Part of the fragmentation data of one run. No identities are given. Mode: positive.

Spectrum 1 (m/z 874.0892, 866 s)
MZ, relative abundance
157.0997, 23
157.1197, 25
175.1297, 30
186.1211, 29
389.2458, 38
447.2838, 43
448.2867, 25
505.3253, 26
563.3655, 49
621.4087, 37
679.4475, 29
737.4924, 24
872.5853, 34
874.0893, 999

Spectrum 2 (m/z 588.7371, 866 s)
MZ, relative abundance
117.0893, 512
233.1727, 366
313.1913, 353
342.2156, 270
389.2461, 814
390.2421, 482
409.2602, 593
429.2741, 289
438.2826, 623
447.2816, 999
467.2963, 368
505.3224, 701
525.3378, 444
563.3715, 546

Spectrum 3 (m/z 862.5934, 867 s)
MZ, relative abundance
117.0887, 691
157.1186, 647
175.1288, 553
186.1201, 331
233.1741, 312
389.2414, 999
447.2825, 924
505.3245, 398
563.3582, 513
621.4010, 595
679.4478, 601
737.4903, 624
795.5255, 318
853.5783, 314

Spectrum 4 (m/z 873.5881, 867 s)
MZ, relative abundance
117.0883, 30
157.1031, 23
186.1203, 32
215.1420, 29
331.2082, 28
389.2453, 50
447.2868, 36
505.3252, 44
563.3655, 74
621.4094, 38
679.4468, 39
737.4850, 28
795.5306, 32
873.5878, 999

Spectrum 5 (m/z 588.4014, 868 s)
MZ, relative abundance
117.0881, 423
125.9437, 378
313.1909, 368
331.2142, 336
351.2222, 338
371.2321, 305
380.2390, 451
389.2453, 382
409.2605, 799
438.2792, 694
447.2854, 999
467.7932, 322
505.3262, 633
563.3691, 297

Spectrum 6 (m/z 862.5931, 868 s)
MZ, relative abundance
117.0872, 620
157.1003, 551
175.1316, 482
186.1217, 589
206.1308, 315
233.1707, 443
244.1621, 353
389.2427, 583
447.2845, 999
505.3239, 663
563.3682, 505
621.4122, 563
679.4475, 300
853.5696, 269

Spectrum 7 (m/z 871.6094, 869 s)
MZ, relative abundance
157.1195, 575
175.1294, 624
186.1205, 543
389.2437, 882
447.2824, 617
505.3247, 999
506.3312, 494
563.3675, 997
621.4064, 709
679.4452, 699
680.4557, 479
737.4869, 509
795.5178, 543
853.5670, 520

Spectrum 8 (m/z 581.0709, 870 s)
MZ, relative abundance
175.1323, 438
186.1207, 369
313.1924, 356
371.2326, 337
380.2386, 777
389.2425, 999
409.2597, 491
409.7561, 394
438.2787, 437
438.7758, 314
447.2805, 778
448.2925, 411
496.3148, 497
505.3244, 526

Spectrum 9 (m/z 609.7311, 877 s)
MZ, relative abundance
157.9206, 101
272.1825, 112
341.6647, 115
351.2357, 123
371.2329, 177
380.2360, 135
389.2388, 183
409.2480, 126
447.2882, 123
448.2827, 135
563.3613, 107
574.3680, 103
593.0774, 114
609.7343, 999

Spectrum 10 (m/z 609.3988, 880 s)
MZ, relative abundance
117.0889, 51
157.0984, 42
351.2122, 40
380.2342, 62
387.2322, 34
389.2438, 50
409.2593, 61
438.2793, 42
447.2796, 45
505.3245, 54
525.3248, 35
563.3625, 82
603.3897, 46
609.3969, 999

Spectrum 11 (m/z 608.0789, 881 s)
MZ, relative abundance
117.0886, 579
233.1721, 766
371.2360, 579
409.2542, 539
438.2792, 795
445.2759, 556
447.2797, 999
448.2927, 528
467.2937, 880
468.3006, 698
496.3148, 630
496.8207, 545
505.3221, 534
563.3600, 687

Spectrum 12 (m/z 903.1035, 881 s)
MZ, relative abundance
175.1296, 108
273.1862, 51
302.6962, 53
447.2848, 60
487.3250, 79
505.3221, 52
563.3647, 48
565.3713, 52
622.3931, 59
678.4346, 49
679.4540, 57
873.5793, 59
901.5773, 63
903.1014, 999

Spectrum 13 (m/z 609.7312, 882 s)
MZ, relative abundance
117.0874, 59
351.7125, 32
371.2260, 31
380.7425, 28
389.2378, 79
409.2565, 37
438.2775, 54
447.2773, 55
448.2785, 30
467.8142, 28
505.3192, 53
506.3324, 29
563.3676, 38
609.7308, 999

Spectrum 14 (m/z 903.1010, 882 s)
MZ, relative abundance
117.0883, 63
175.1261, 46
186.1203, 48
206.1349, 80
371.2402, 49
504.2950, 54
505.3166, 73
563.3600, 57
621.3975, 67
679.4436, 89
738.4753, 47
854.5642, 47
901.5844, 69
903.0998, 999

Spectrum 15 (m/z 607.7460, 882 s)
MZ, relative abundance
117.0862, 665
157.1152, 485
331.1995, 523
380.2396, 429
389.2403, 999
409.1219, 423
409.2608, 393
409.7618, 520
447.2815, 928
467.2966, 689
496.3185, 695
496.8264, 426
505.3248, 780
563.3632, 698

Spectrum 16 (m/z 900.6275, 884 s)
MZ, relative abundance
175.1310, 818
186.1166, 624
215.1389, 610
233.1732, 493
244.1606, 371
447.2787, 999
448.2853, 891
505.3195, 547
563.3586, 515
564.3642, 411
621.4039, 682
737.4669, 556
795.5294, 773
853.5656, 823

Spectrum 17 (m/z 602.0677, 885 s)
MZ, relative abundance
117.0863, 397
175.1277, 561
351.2104, 315
380.2375, 559
389.2401, 999
409.2569, 498
409.7619, 287
438.2731, 443
438.7818, 367
447.2812, 848
467.2966, 462
467.7924, 313
496.3241, 255
525.3297, 356

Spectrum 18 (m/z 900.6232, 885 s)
MZ, relative abundance
157.0995, 872
175.1270, 579
215.1384, 463
233.1693, 787
255.1481, 451
389.2401, 440
447.2785, 532
505.3235, 999
506.3254, 548
621.3995, 467
737.4875, 520
738.5087, 540
796.5178, 467
853.5497, 459

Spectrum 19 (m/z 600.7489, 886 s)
MZ, relative abundance
117.0882, 449
351.2170, 480
380.2395, 881
380.7373, 410
389.2410, 834
390.2425, 377
409.2526, 500
438.2781, 626
438.7806, 377
439.2827, 352
447.2787, 639
467.2949, 589
487.3042, 396
496.3164, 999

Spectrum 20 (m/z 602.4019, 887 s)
MZ, relative abundance
117.0859, 446
157.1009, 444
313.1867, 425
351.2184, 441
371.2329, 502
371.7317, 397
380.2327, 856
389.2378, 699
409.2546, 575
438.2769, 636
447.2831, 999
448.2816, 403
467.2905, 929
496.3164, 540

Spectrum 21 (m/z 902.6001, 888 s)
MZ, relative abundance
115.0735, 27
157.1146, 34
175.1281, 43
177.1126, 36
186.1189, 34
233.1695, 42
389.2470, 61
447.2842, 63
506.3239, 29
563.3538, 47
621.3934, 41
679.4323, 38
737.4756, 51
902.5970, 999

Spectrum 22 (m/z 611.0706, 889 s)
MZ, relative abundance
609.3942, 999

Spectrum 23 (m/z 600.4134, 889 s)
MZ, relative abundance
117.0885, 488
175.1283, 311
322.2004, 317
371.2263, 428
380.2336, 560
389.2420, 825
400.2458, 317
409.2555, 447
409.7557, 447
438.2695, 388
447.2802, 999
467.2933, 411
505.3188, 464
563.3596, 315

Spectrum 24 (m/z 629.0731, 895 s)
MZ, relative abundance
157.0979, 159
315.1684, 133
389.2449, 146
390.2581, 169
409.7537, 159
488.8175, 135
505.3871, 133
554.3403, 135
563.3562, 171
609.7392, 140
610.0583, 279
626.3750, 193
627.3768, 150
629.0699, 999

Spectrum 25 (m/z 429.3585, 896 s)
MZ, relative abundance
135.0770, 67
149.0915, 114
163.1064, 171
164.0777, 91
165.0856, 999
166.0892, 155
173.0870, 57
173.1262, 58
177.0864, 138
191.0998, 125
205.1170, 182
219.1323, 72
233.1459, 64
429.3577, 126

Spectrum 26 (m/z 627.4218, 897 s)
MZ, relative abundance
342.1924, 613
380.2321, 865
389.3065, 940
409.2499, 949
409.7516, 714
429.2727, 781
447.2799, 638
496.8224, 974
554.3550, 722
604.6375, 739
618.9392, 672
621.3943, 940
623.3531, 999
625.3570, 663

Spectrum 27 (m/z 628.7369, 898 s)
MZ, relative abundance
115.0691, 63
380.2408, 73
438.2628, 65
447.2739, 130
448.2725, 53
496.3109, 79
503.2936, 76
505.3158, 103
553.3482, 59
563.3607, 57
609.7155, 74
621.3979, 111
622.4015, 65
628.7366, 999

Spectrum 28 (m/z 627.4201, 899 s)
MZ, relative abundance
313.1902, 738
331.2010, 656
380.2306, 528
389.2384, 620
409.2552, 763
438.2801, 435
447.2726, 999
466.7773, 410
496.3096, 676
496.8259, 651
525.3269, 563
561.3567, 543
622.3980, 733
625.4000, 446

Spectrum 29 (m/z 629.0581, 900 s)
MZ, relative abundance
157.0960, 51
233.1694, 46
351.2031, 52
371.2205, 48
380.2217, 47
447.2663, 58
448.2725, 44
467.2794, 79
505.3026, 45
505.3162, 58
561.3279, 41
609.7123, 44
621.3816, 57
629.0564, 999

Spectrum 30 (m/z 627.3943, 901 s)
MZ, relative abundance
117.0790, 504
186.1090, 546
313.1728, 635
351.1969, 770
409.2347, 999
409.7307, 572
438.2511, 825
447.2559, 792
467.2714, 880
503.2901, 580
505.2984, 716
525.3124, 504
563.3315, 588
621.3760, 838

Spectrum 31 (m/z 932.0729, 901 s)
MZ, relative abundance
186.1070, 102
389.2265, 122
440.4867, 97
505.2873, 203
563.3383, 99
565.3573, 95
609.7076, 97
621.3851, 118
662.4120, 118
679.3995, 104
795.6138, 99
854.5092, 113
928.5705, 108
932.0780, 999

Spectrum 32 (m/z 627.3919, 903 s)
MZ, relative abundance
157.0924, 626
186.1127, 529
380.2179, 386
389.2210, 931
409.7381, 618
438.2499, 436
438.7479, 381
447.2552, 921
467.2675, 999
496.2892, 373
505.2963, 433
561.3105, 389
621.3696, 662
622.3686, 517

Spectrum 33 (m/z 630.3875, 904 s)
MZ, relative abundance
628.3744, 38
628.7084, 999
630.3793, 64

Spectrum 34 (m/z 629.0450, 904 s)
MZ, relative abundance
117.0824, 18
331.1801, 27
380.2159, 19
389.2204, 19
390.2266, 22
409.2341, 26
438.2524, 28
447.2577, 39
505.2932, 28
554.3178, 26
563.3342, 60
621.3661, 18
622.3721, 21
629.0435, 999

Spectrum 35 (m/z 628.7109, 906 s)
MZ, relative abundance
175.1166, 19
215.1271, 17
233.1579, 20
389.2191, 26
409.2368, 32
438.2528, 21
447.2584, 57
467.2683, 37
467.7738, 19
496.2871, 19
505.2984, 32
563.3288, 24
621.3654, 25
628.7108, 999

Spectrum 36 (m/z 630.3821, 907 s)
MZ, relative abundance
628.7108, 999
630.3760, 37

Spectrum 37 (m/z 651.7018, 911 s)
MZ, relative abundance
177.1210, 123
249.0787, 125
299.1284, 115
317.1017, 140
628.7042, 631
629.0374, 999
629.1805, 123
629.3849, 684
630.0446, 119
630.7034, 125
649.0422, 136
649.3776, 119
649.6956, 138
649.7463, 140

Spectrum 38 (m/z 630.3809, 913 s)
MZ, relative abundance
389.2213, 31
628.7116, 999
630.3839, 36

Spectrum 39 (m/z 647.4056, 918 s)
MZ, relative abundance
157.0995, 263
215.1348, 323
322.1931, 564
350.1878, 422
380.2220, 263
380.7436, 263
409.7318, 314
438.2716, 491
467.2800, 293
563.3472, 306
629.0613, 314
629.4477, 310
629.7319, 353
647.4101, 999

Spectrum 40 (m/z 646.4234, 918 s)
MZ, relative abundance
186.1145, 999
233.1620, 520
351.2152, 486
389.2272, 728
409.7399, 500
429.7621, 493
438.2689, 527
467.7799, 631
505.3031, 506
544.8453, 472
583.3671, 728
583.8666, 700
612.3583, 506
628.7347, 736

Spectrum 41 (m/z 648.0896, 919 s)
MZ, relative abundance
197.1107, 58
322.1987, 70
342.2253, 63
380.7362, 87
438.2800, 74
448.2845, 70
563.3638, 73
564.3699, 64
581.2834, 71
589.9899, 62
622.3053, 66
629.0906, 84
639.3941, 63
648.0894, 999

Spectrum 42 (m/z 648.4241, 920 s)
MZ, relative abundance
381.2388, 47
389.2393, 77
409.2498, 82
437.2621, 53
438.7764, 50
439.7721, 52
447.2859, 95
496.3147, 59
563.3608, 55
564.3639, 51
621.3938, 47
627.5676, 40
628.7474, 66
648.4264, 999

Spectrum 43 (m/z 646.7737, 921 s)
MZ, relative abundance
117.0809, 393
273.1822, 365
380.2357, 457
380.7476, 369
389.2368, 939
409.2611, 525
438.2778, 999
447.2786, 754
467.2941, 505
496.3171, 421
505.3185, 381
525.3429, 357
614.0522, 405
644.8188, 393

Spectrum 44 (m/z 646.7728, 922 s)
MZ, relative abundance
175.1319, 711
233.1686, 431
331.2016, 973
371.2343, 397
389.2477, 999
409.2528, 462
409.7530, 515
438.2733, 757
447.2835, 428
496.3194, 526
505.3296, 564
525.3353, 420
563.3659, 681
621.4002, 447

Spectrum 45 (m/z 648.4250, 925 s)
MZ, relative abundance
233.1706, 23
371.2314, 21
380.7383, 29
389.2426, 26
409.2587, 23
409.7586, 25
438.2838, 22
438.7809, 25
447.2822, 22
467.2885, 20
496.3102, 24
505.3244, 21
563.3745, 23
648.4244, 999

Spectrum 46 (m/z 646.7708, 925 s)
MZ, relative abundance
117.0868, 495
175.1271, 757
322.6964, 401
371.2251, 390
380.2426, 662
389.2414, 738
409.2581, 379
438.7846, 490
447.2817, 999
467.8091, 579
468.3030, 406
505.3263, 526
563.3678, 468
641.4296, 340

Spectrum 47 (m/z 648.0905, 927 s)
MZ, relative abundance
342.2117, 25
371.2337, 23
380.2370, 25
389.2403, 32
409.2569, 19
438.2781, 52
438.7820, 18
447.2816, 28
467.2951, 26
505.3234, 42
525.3408, 18
563.3611, 22
621.3970, 35
648.0898, 999

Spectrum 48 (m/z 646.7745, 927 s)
MZ, relative abundance
117.0878, 543
157.0991, 527
175.1299, 801
233.1669, 508
313.1971, 702
331.1983, 527
380.2324, 999
389.2381, 958
409.2584, 694
447.2807, 900
467.2919, 862
496.3221, 612
563.3615, 790
621.4053, 680

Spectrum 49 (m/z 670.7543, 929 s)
MZ, relative abundance
622.5646, 83
648.0850, 999
648.1862, 117
648.4268, 659
648.5129, 115
648.7621, 378
648.9101, 80
649.0837, 146
649.4305, 268
649.4722, 78
649.7563, 181
650.7595, 80
667.3743, 157
669.0783, 91

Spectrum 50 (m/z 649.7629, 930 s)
MZ, relative abundance
648.0909, 999
649.7626, 49

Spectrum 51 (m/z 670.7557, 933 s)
MZ, relative abundance
151.1014, 91
438.7698, 91
629.0598, 118
634.0601, 96
647.5903, 88
648.0120, 130
648.0897, 742
648.4259, 999
648.5598, 106
648.7580, 472
649.0838, 137
656.0906, 108
667.0828, 100
668.3907, 86

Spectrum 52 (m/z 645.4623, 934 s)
MZ, relative abundance
117.0874, 555
175.1310, 418
186.1195, 541
215.1435, 462
371.2334, 494
380.2390, 839
389.2414, 790
409.2574, 496
429.2731, 579
438.2765, 999
447.2855, 999
467.2976, 444
505.3208, 768
621.4016, 674

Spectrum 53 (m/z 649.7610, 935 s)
MZ, relative abundance
648.0931, 999
649.7617, 38

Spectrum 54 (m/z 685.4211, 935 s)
MZ, relative abundance
344.0237, 117
364.0837, 147
440.2535, 106
456.1979, 108
483.3410, 112
556.3330, 138
642.1141, 130
648.7597, 101
682.0596, 127
682.1011, 127
682.4135, 119
682.7866, 142
683.3531, 104
685.4229, 999

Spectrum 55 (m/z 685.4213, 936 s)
MZ, relative abundance
157.1002, 93
296.1934, 90
411.2377, 93
529.7991, 71
534.3061, 109
551.2547, 88
642.4282, 99
643.3707, 85
667.4291, 85
682.4562, 160
682.7829, 91
683.2040, 75
683.3339, 72
685.4209, 999

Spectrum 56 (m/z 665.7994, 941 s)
MZ, relative abundance
351.2213, 507
352.2325, 485
387.2305, 442
389.2407, 578
438.2910, 457
438.8095, 464
447.2828, 621
467.2909, 999
467.8037, 450
505.3433, 457
526.3696, 564
648.0945, 628
663.8813, 478
664.2706, 478

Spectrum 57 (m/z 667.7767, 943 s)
MZ, relative abundance
323.2028, 73
371.7603, 83
409.2631, 107
447.2840, 127
467.4857, 132
505.3268, 79
563.3693, 76
648.0850, 164
648.4255, 102
648.4365, 131
648.7610, 78
649.1175, 83
665.2173, 76
667.7739, 999

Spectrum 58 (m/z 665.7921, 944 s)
MZ, relative abundance
215.1414, 862
232.1292, 560
347.1662, 496
352.2250, 568
380.2047, 503
380.2435, 999
389.2436, 920
409.2632, 891
409.7605, 791
438.2856, 877
467.3016, 525
496.3326, 877
505.3358, 676
616.6811, 546

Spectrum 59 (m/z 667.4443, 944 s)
MZ, relative abundance
117.0927, 53
298.2127, 35
331.2060, 57
409.2704, 59
409.7624, 55
437.7657, 46
447.2857, 46
505.3253, 35
621.4026, 86
648.0399, 52
648.1119, 76
648.4248, 76
665.3428, 49
667.4420, 999

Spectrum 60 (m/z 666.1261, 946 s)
MZ, relative abundance
117.0884, 844
233.1681, 455
313.2033, 567
380.2391, 591
389.2508, 502
409.2586, 999
447.2882, 859
467.7999, 619
496.3214, 915
525.8389, 549
583.3755, 516
603.3788, 488
621.4160, 839
662.4457, 441

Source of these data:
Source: Homo sapiens
Instrument: maXis
Study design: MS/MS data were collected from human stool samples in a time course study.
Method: maXis instrument, MS/MS
Material: stool
Title: Human Stool Study from Human Stool
Keywords: Human, Time Course, Stool
Accession: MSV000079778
